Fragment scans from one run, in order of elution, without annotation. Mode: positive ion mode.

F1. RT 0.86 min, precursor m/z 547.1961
{"Mz": [337.106, 338.109, 233.078, 338.073, 339.115, 233.043],
 "abundance": [999, 230, 108, 58, 34, 29]}

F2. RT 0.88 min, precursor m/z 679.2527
{"Mz": [365.136, 337.103, 366.131, 338.106, 338.069, 339.096, 292.980, 243.111, 337.022, 470.069, 468.060, 367.145],
 "abundance": [999, 722, 191, 154, 48, 36, 30, 30, 28, 23, 21, 20]}

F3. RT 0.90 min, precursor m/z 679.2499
{"Mz": [365.136, 337.104, 366.138, 338.114, 367.156, 163.079, 445.232, 209.082, 249.047],
 "abundance": [999, 597, 191, 144, 52, 24, 21, 20, 20]}

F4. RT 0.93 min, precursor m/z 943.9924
{"Mz": [943.985, 541.048, 860.887, 337.044, 450.069, 472.158, 407.001, 631.235, 789.980, 575.969, 589.145, 266.008, 776.778, 942.403, 299.913, 710.843, 509.745],
 "abundance": [999, 259, 198, 187, 165, 158, 147, 137, 122, 119, 115, 90, 90, 86, 65, 61, 50]}

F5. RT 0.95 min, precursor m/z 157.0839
{"Mz": [157.083, 112.039, 97.062],
 "abundance": [999, 86, 51]}

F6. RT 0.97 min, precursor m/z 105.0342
{"Mz": [105.031, 95.054],
 "abundance": [999, 166]}

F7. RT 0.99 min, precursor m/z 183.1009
{"Mz": [183.101, 159.959, 147.941, 171.097, 131.978, 139.125, 99.045, 173.053, 177.939, 179.175],
 "abundance": [999, 230, 184, 163, 152, 142, 125, 120, 104, 56]}

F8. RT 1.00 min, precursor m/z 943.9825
{"Mz": [943.994, 746.855, 480.442, 601.117, 626.726, 530.946],
 "abundance": [999, 82, 77, 42, 37, 31]}

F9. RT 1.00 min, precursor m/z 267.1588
{"Mz": [197.013, 174.108, 205.190, 255.090],
 "abundance": [999, 947, 913, 844]}

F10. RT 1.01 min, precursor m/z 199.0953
{"Mz": [199.093, 111.023, 181.085, 191.071, 125.099, 163.108, 197.020, 116.037, 97.105, 182.094, 99.036, 174.978],
 "abundance": [999, 198, 182, 151, 127, 120, 120, 102, 96, 96, 93, 91]}

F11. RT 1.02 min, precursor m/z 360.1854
{"Mz": [163.076, 343.153, 105.036, 164.083, 213.051, 343.126, 306.171, 260.127, 163.035, 199.052, 223.093, 340.053, 301.182, 163.924, 344.902],
 "abundance": [999, 190, 160, 144, 122, 111, 103, 101, 99, 97, 97, 77, 57, 53, 49]}

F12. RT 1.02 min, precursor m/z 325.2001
{"Mz": [325.196, 283.275, 85.100, 173.139, 160.980, 221.061, 275.166, 283.243, 195.079, 323.107],
 "abundance": [999, 165, 141, 130, 111, 111, 81, 70, 67, 58]}

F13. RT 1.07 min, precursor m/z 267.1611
{"Mz": [214.047, 248.256, 236.091, 221.056, 249.132, 251.212, 150.961, 220.067, 223.211, 265.179],
 "abundance": [999, 985, 666, 625, 583, 583, 541, 472, 319, 166]}

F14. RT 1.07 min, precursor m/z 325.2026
{"Mz": [325.199, 179.988, 91.056, 170.098, 113.091, 136.977, 141.094, 197.016, 137.126, 172.990, 323.064, 253.118, 238.984, 297.010, 105.074, 118.094, 314.066, 323.159, 321.154, 193.133, 269.131, 323.106],
 "abundance": [999, 230, 222, 207, 199, 196, 193, 181, 179, 161, 158, 155, 153, 153, 150, 150, 132, 127, 121, 118, 115, 98]}

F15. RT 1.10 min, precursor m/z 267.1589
{"Mz": [232.957, 259.171, 189.072, 125.093, 186.104, 245.020, 177.085, 250.939, 239.040, 231.084],
 "abundance": [999, 889, 698, 684, 684, 684, 616, 602, 479, 287]}

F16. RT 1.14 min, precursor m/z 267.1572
{"Mz": [267.157, 207.064, 99.031, 245.030, 94.070, 249.138, 249.165, 239.145, 164.074, 228.927, 105.026, 93.065, 107.049, 247.045, 265.201, 251.165],
 "abundance": [999, 353, 244, 237, 195, 195, 168, 155, 152, 148, 145, 132, 132, 92, 82, 46]}

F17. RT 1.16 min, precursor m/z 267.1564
{"Mz": [245.050, 197.156, 162.143, 105.056, 149.054, 262.082, 234.061, 265.102, 137.133],
 "abundance": [999, 774, 717, 619, 577, 479, 267, 239, 183]}

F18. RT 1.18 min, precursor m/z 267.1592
{"Mz": [267.160, 123.037, 84.049, 95.077, 265.252, 250.109, 215.025, 209.056, 134.051, 251.195, 183.202, 175.115, 265.015, 265.136],
 "abundance": [999, 371, 299, 265, 238, 185, 163, 148, 144, 144, 140, 132, 121, 117]}

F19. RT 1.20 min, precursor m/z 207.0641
{"Mz": [197.016, 189.085, 105.015, 105.032],
 "abundance": [999, 759, 659, 420]}

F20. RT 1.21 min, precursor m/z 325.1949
{"Mz": [325.196, 285.282, 213.035, 195.032, 183.046, 98.987, 237.023, 270.152, 269.136, 211.185, 193.096, 323.161, 209.137, 285.038, 314.071, 145.046, 276.157, 128.872, 285.099],
 "abundance": [999, 282, 186, 177, 162, 150, 147, 147, 138, 135, 126, 123, 99, 90, 75, 69, 69, 57, 36]}

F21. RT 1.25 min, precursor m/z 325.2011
{"Mz": [101.053, 191.070, 247.238, 245.084, 105.029, 321.144, 158.978, 300.995, 93.069, 182.150, 183.108, 283.269, 242.032, 188.000, 203.066, 307.188, 267.133, 275.148, 269.127, 323.171, 153.006, 321.998],
 "abundance": [999, 814, 802, 740, 728, 728, 703, 691, 666, 616, 604, 592, 555, 542, 542, 506, 493, 493, 481, 419, 358, 234]}

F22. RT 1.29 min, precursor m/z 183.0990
{"Mz": [183.097, 159.971, 141.961, 142.969, 111.043, 177.930, 109.104, 141.054, 165.095, 149.068, 125.063],
 "abundance": [999, 219, 133, 121, 114, 113, 92, 92, 84, 76, 75]}

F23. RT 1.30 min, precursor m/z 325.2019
{"Mz": [325.204, 267.153, 307.953, 283.276, 179.000, 163.094, 297.079, 97.096, 265.233, 268.260, 227.023, 197.131],
 "abundance": [999, 208, 173, 170, 153, 147, 130, 121, 81, 75, 69, 64]}

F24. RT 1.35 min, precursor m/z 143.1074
{"Mz": [143.111, 125.098, 97.097, 107.078, 98.968, 131.969],
 "abundance": [999, 623, 478, 394, 219, 139]}

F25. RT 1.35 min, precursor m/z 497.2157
{"Mz": [337.099, 338.107, 261.112, 303.021, 223.095, 182.078, 293.074, 338.056, 277.011, 466.177, 233.075, 365.148, 305.023, 339.116, 337.973, 325.188, 183.082, 225.112, 197.003, 494.978, 393.130, 431.097],
 "abundance": [999, 325, 171, 65, 56, 53, 52, 51, 50, 49, 47, 44, 40, 40, 39, 35, 33, 33, 32, 32, 30, 29]}

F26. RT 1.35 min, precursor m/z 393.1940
{"Mz": [233.077, 183.097, 233.035, 234.088, 217.067, 177.123, 234.064, 150.038, 235.053, 201.056, 285.176, 261.092, 307.132, 347.194, 329.170, 365.184, 383.020, 275.026],
 "abundance": [999, 195, 145, 145, 124, 109, 100, 97, 97, 91, 86, 84, 82, 81, 70, 54, 47, 32]}

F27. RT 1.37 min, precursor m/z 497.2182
{"Mz": [337.102, 338.111, 261.107, 235.093, 114.062, 261.065, 337.299, 226.050, 366.120, 366.000, 309.121, 221.023, 306.972, 365.132, 233.074, 379.144, 283.036, 339.126, 325.196, 267.093, 339.811, 262.127],
 "abundance": [999, 345, 209, 64, 62, 51, 45, 44, 43, 38, 37, 36, 35, 33, 32, 32, 31, 31, 30, 29, 24, 20]}

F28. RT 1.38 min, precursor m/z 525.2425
{"Mz": [365.131, 366.135, 337.102, 339.101, 338.105, 199.041, 164.127, 351.016, 183.056, 483.118, 371.215, 370.056, 328.976, 365.016, 262.117, 261.090, 369.074, 395.827, 217.070, 509.085, 425.948, 474.052],
 "abundance": [999, 172, 140, 128, 108, 77, 75, 75, 72, 72, 71, 66, 65, 65, 55, 51, 48, 46, 43, 40, 37, 37]}

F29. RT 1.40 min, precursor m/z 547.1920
{"Mz": [337.106, 338.109, 233.077, 233.054, 339.111, 365.134, 295.147, 545.216],
 "abundance": [999, 112, 106, 46, 41, 39, 20, 20]}

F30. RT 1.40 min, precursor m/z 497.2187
{"Mz": [337.103, 338.108, 261.110, 183.103, 293.193, 337.004, 267.150, 235.027, 227.141, 338.018, 309.730, 300.997, 339.105, 178.997, 471.136, 163.062, 164.919],
 "abundance": [999, 188, 147, 48, 38, 35, 31, 30, 30, 30, 28, 26, 24, 23, 22, 20, 20]}

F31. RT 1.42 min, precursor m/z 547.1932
{"Mz": [337.105, 233.076, 338.105, 337.044, 365.139, 233.039, 339.081, 337.014, 234.084, 235.093, 498.105],
 "abundance": [999, 142, 112, 33, 32, 30, 27, 23, 22, 21, 21]}

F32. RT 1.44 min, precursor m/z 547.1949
{"Mz": [337.105, 338.106, 233.077, 339.113, 339.075],
 "abundance": [999, 290, 140, 28, 22]}

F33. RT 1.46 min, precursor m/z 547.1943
{"Mz": [337.105, 233.081, 338.107, 365.150, 234.090, 365.118],
 "abundance": [999, 143, 141, 36, 23, 21]}

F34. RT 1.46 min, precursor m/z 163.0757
{"Mz": [163.077, 105.037],
 "abundance": [999, 787]}

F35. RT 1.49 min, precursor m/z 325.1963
{"Mz": [325.195, 206.049, 305.162, 248.246, 284.258, 283.031, 287.192, 194.983, 256.027, 323.144, 285.285, 284.093, 285.061],
 "abundance": [999, 261, 205, 195, 159, 142, 136, 112, 96, 86, 79, 53, 46]}

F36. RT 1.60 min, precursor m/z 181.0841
{"Mz": [181.083, 107.082, 119.086, 163.120, 165.098, 125.065, 109.067, 177.983, 164.062, 159.961],
 "abundance": [999, 42, 39, 32, 31, 29, 27, 24, 20, 18]}

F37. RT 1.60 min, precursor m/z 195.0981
{"Mz": [195.102, 189.057, 109.104, 131.006, 105.033, 179.072, 173.891],
 "abundance": [999, 149, 111, 99, 76, 71, 42]}

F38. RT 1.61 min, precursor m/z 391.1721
{"Mz": [233.078, 234.076, 232.991, 228.150, 373.128, 149.018, 261.122, 167.028, 180.200, 195.101, 233.023, 277.020, 150.022],
 "abundance": [999, 130, 118, 95, 92, 89, 82, 70, 70, 60, 60, 39, 22]}

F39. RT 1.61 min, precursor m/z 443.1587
{"Mz": [233.075, 234.076, 261.112, 161.060, 179.071, 239.009, 315.102, 267.145, 307.080, 329.054, 130.121, 251.088, 389.181, 441.194, 257.045, 413.055, 233.006, 407.139, 299.005, 310.056, 415.183],
 "abundance": [999, 156, 117, 88, 84, 59, 57, 56, 56, 55, 53, 53, 50, 49, 44, 40, 37, 37, 36, 36, 36]}

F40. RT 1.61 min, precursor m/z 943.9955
{"Mz": [661.374, 333.936, 233.066, 565.959, 894.875, 405.017, 705.085, 617.087, 399.254, 561.021, 808.025, 939.494],
 "abundance": [999, 914, 690, 675, 647, 577, 563, 534, 450, 352, 309, 296]}

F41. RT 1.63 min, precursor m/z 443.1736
{"Mz": [233.078, 234.081, 313.130, 123.013, 202.973, 231.064, 281.105, 343.174, 261.033, 282.284, 291.031, 327.105, 245.080, 427.078, 162.917, 202.129, 238.030, 314.682, 234.009],
 "abundance": [999, 262, 101, 86, 70, 66, 66, 61, 59, 59, 55, 55, 50, 39, 36, 31, 27, 26, 22]}

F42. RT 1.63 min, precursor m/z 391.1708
{"Mz": [233.080, 233.035, 163.076, 181.071, 233.008, 234.066, 168.035, 344.153, 224.956, 287.118, 247.031, 242.035, 389.287, 279.142, 181.052, 183.087, 285.065, 143.109, 235.050, 291.913, 182.078, 293.168],
 "abundance": [999, 124, 110, 104, 80, 75, 71, 71, 68, 59, 56, 55, 54, 53, 52, 51, 49, 46, 41, 41, 38, 33]}

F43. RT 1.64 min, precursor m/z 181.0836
{"Mz": [181.083, 105.035, 159.972, 113.965, 162.085, 166.053, 157.979, 119.090, 136.925, 165.090],
 "abundance": [999, 45, 44, 35, 34, 34, 31, 29, 29, 16]}

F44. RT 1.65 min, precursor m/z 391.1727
{"Mz": [233.078, 234.084, 105.033, 235.066, 181.079, 365.144, 235.032, 279.067, 389.047, 209.079, 143.084, 272.018, 149.009, 349.055, 347.158, 278.014, 235.971, 355.390],
 "abundance": [999, 306, 112, 100, 97, 89, 86, 79, 79, 73, 70, 58, 55, 44, 39, 29, 24, 21]}

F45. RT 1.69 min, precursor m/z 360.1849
{"Mz": [163.074, 164.082, 164.059, 322.033, 200.058, 105.029, 200.026, 339.411, 201.074, 160.133, 163.030, 178.083, 199.043, 231.030, 163.009, 199.072],
 "abundance": [999, 413, 123, 117, 97, 95, 95, 82, 80, 78, 76, 58, 53, 47, 45, 39]}

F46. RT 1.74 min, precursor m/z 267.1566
{"Mz": [267.158, 245.009, 105.033, 247.240, 235.054, 247.035, 251.201, 135.016, 233.130, 239.009, 177.096, 249.086, 231.136, 209.770],
 "abundance": [999, 528, 357, 295, 281, 281, 266, 247, 243, 219, 214, 162, 157, 71]}

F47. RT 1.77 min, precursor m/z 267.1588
{"Mz": [267.158, 250.124, 95.083, 265.246, 251.201, 164.099, 210.028, 265.141, 161.134, 219.018, 149.139, 169.023, 185.151, 135.071],
 "abundance": [999, 220, 189, 189, 174, 164, 161, 152, 146, 136, 130, 130, 121, 109]}

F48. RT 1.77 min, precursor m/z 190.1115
{"Mz": [162.054, 171.116, 173.050, 111.082, 174.078, 167.981, 162.025],
 "abundance": [999, 532, 452, 430, 365, 335, 292]}

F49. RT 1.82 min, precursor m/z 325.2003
{"Mz": [304.173, 112.123, 323.088, 245.093, 253.884, 278.166, 323.131, 182.067, 161.000, 170.078, 130.119, 285.269, 283.215, 321.034, 275.055, 309.124, 283.003, 303.279, 233.031, 166.042, 301.007, 287.016],
 "abundance": [999, 939, 855, 842, 830, 698, 674, 614, 590, 590, 578, 566, 542, 542, 529, 529, 481, 481, 469, 457, 445, 421]}

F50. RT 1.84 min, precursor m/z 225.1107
{"Mz": [225.108, 105.034, 113.054, 107.061, 111.119, 163.119, 177.986, 107.087, 209.145, 191.129, 159.969, 155.107, 207.091, 197.082, 221.014],
 "abundance": [999, 124, 106, 105, 99, 97, 94, 76, 75, 67, 60, 55, 55, 36, 36]}

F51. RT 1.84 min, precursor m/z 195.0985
{"Mz": [195.102, 154.043, 149.107, 177.083, 151.021, 179.072],
 "abundance": [999, 225, 201, 191, 184, 157]}

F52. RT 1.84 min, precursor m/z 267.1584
{"Mz": [267.160, 195.124, 105.033, 241.018, 244.024, 203.131, 190.045, 151.867, 209.039, 215.059, 181.056],
 "abundance": [999, 158, 142, 132, 128, 112, 105, 88, 77, 63, 42]}

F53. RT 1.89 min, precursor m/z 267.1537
{"Mz": [267.157, 195.168, 265.127, 249.152, 223.044, 80.952, 251.099, 239.025, 192.060, 248.154, 199.081, 231.135],
 "abundance": [999, 283, 253, 231, 227, 206, 197, 180, 176, 107, 94, 47]}

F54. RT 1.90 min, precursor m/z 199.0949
{"Mz": [199.093, 183.101, 181.084, 176.977, 164.118, 197.022, 181.002, 176.022, 181.049, 127.041],
 "abundance": [999, 284, 203, 116, 107, 98, 96, 90, 78, 76]}

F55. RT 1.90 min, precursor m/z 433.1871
{"Mz": [233.080, 223.098, 224.091, 234.078, 225.114, 223.067, 181.052, 233.009, 385.151, 399.168, 284.982, 173.027, 193.084, 225.093, 218.063, 225.059, 235.047, 313.023, 433.192, 105.034, 203.024, 267.084],
 "abundance": [999, 320, 223, 200, 118, 98, 95, 78, 58, 58, 55, 54, 50, 49, 42, 41, 41, 41, 40, 39, 38, 38]}

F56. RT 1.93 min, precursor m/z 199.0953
{"Mz": [199.093, 183.106, 143.119, 143.019, 94.074, 164.043, 99.043, 179.074, 181.083, 166.043, 177.012, 95.053, 125.062, 171.061, 180.062, 183.088, 173.083, 183.172],
 "abundance": [999, 191, 125, 119, 117, 117, 113, 111, 105, 101, 101, 78, 76, 74, 62, 60, 59, 27]}

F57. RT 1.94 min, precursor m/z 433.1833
{"Mz": [233.079, 223.096, 234.082, 225.112, 149.060, 225.064, 224.091, 235.089, 415.137],
 "abundance": [999, 128, 113, 50, 29, 27, 25, 24, 21]}

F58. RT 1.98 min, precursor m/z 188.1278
{"Mz": [188.131, 142.125, 115.102, 162.064, 105.074, 99.079, 171.102, 169.068, 109.069, 143.126, 142.067, 169.092],
 "abundance": [999, 149, 111, 93, 73, 66, 66, 55, 53, 52, 50, 44]}

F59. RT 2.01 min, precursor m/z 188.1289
{"Mz": [188.132, 97.100, 142.122, 170.089, 141.147, 128.108, 142.068, 142.093, 116.098, 111.041, 141.086, 99.075, 97.084, 127.031, 155.007, 123.087, 129.089],
 "abundance": [999, 249, 214, 176, 157, 133, 130, 130, 127, 125, 119, 114, 111, 108, 103, 95, 65]}

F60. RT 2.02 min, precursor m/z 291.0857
{"Mz": [139.039, 123.047, 165.054, 207.060, 161.056, 140.048, 272.105, 273.027, 274.092, 261.035, 234.976, 274.074, 125.040, 224.089, 267.993, 162.068, 124.045, 161.034, 283.025, 238.091, 198.019, 169.053],
 "abundance": [999, 526, 369, 355, 181, 132, 132, 120, 116, 107, 102, 98, 94, 92, 91, 86, 83, 82, 80, 79, 77, 76]}

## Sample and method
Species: Homo sapiens
Mass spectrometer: maXis
Preparation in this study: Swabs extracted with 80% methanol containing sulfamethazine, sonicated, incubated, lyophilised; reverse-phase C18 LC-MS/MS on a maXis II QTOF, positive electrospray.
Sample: material: skin swab; extract: 80% methanol; treatment: decomposition of donor body outdoors; clinical group: deceased; method: reverse phase C18, positive ESI, maXis II
Dataset: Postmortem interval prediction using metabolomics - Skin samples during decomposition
